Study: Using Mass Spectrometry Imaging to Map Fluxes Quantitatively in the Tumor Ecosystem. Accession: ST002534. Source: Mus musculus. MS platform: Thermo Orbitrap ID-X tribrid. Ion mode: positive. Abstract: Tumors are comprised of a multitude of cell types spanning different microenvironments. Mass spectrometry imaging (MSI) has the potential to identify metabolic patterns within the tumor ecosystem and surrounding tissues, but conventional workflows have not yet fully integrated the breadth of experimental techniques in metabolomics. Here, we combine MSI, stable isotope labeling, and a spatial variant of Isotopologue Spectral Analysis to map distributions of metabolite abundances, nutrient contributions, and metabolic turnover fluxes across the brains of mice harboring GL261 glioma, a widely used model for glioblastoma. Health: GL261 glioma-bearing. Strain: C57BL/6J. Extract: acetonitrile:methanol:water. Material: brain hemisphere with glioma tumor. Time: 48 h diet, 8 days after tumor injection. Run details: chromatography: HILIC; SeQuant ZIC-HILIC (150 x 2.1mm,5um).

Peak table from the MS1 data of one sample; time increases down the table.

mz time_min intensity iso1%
844.776 13.30 3.8e3 -
151.061 13.30 3.7e3 -
466.854 13.30 3.3e3 -
253.923 13.30 3.2e3 -
780.802 13.30 3.0e3 -
359.888 13.30 2.6e3 -
128.964 13.30 2.6e3 -
324.878 13.30 2.6e3 -
226.936 13.30 2.5e3 -
405.199 13.30 2.4e3 -
104.008 13.30 2.2e3 -
344.871 13.30 2.0e3 -
216.066 13.30 1.9e3 -
139.095 13.30 1.5e3 -
168.944 13.33 6.5e4 7
220.932 13.33 4.4e4 -
242.913 13.33 3.2e4 -
202.925 13.33 2.5e4 -
552.811 13.33 2.1e4 -
264.895 13.33 1.8e4 -
176.974 13.33 1.5e4 -
286.876 13.33 9.1e3 -
235.080 13.33 7.3e3 -
302.896 13.33 6.1e3 -
129.955 13.33 6.0e3 -
242.911 13.33 5.8e3 -
139.123 13.33 5.5e3 -
89.060 13.33 4.9e3 -
304.891 13.33 4.7e3 -
539.847 13.33 4.2e3 -
299.110 13.33 3.9e3 -
718.802 13.33 3.6e3 -
658.775 13.33 3.4e3 -
466.842 13.33 3.1e3 -
128.942 13.33 3.1e3 -
203.955 13.33 2.3e3 -
144.927 13.37 7.9e4 -
184.919 13.37 1.1e4 -
193.998 13.37 1.1e4 -
145.134 13.37 9.9e3 -
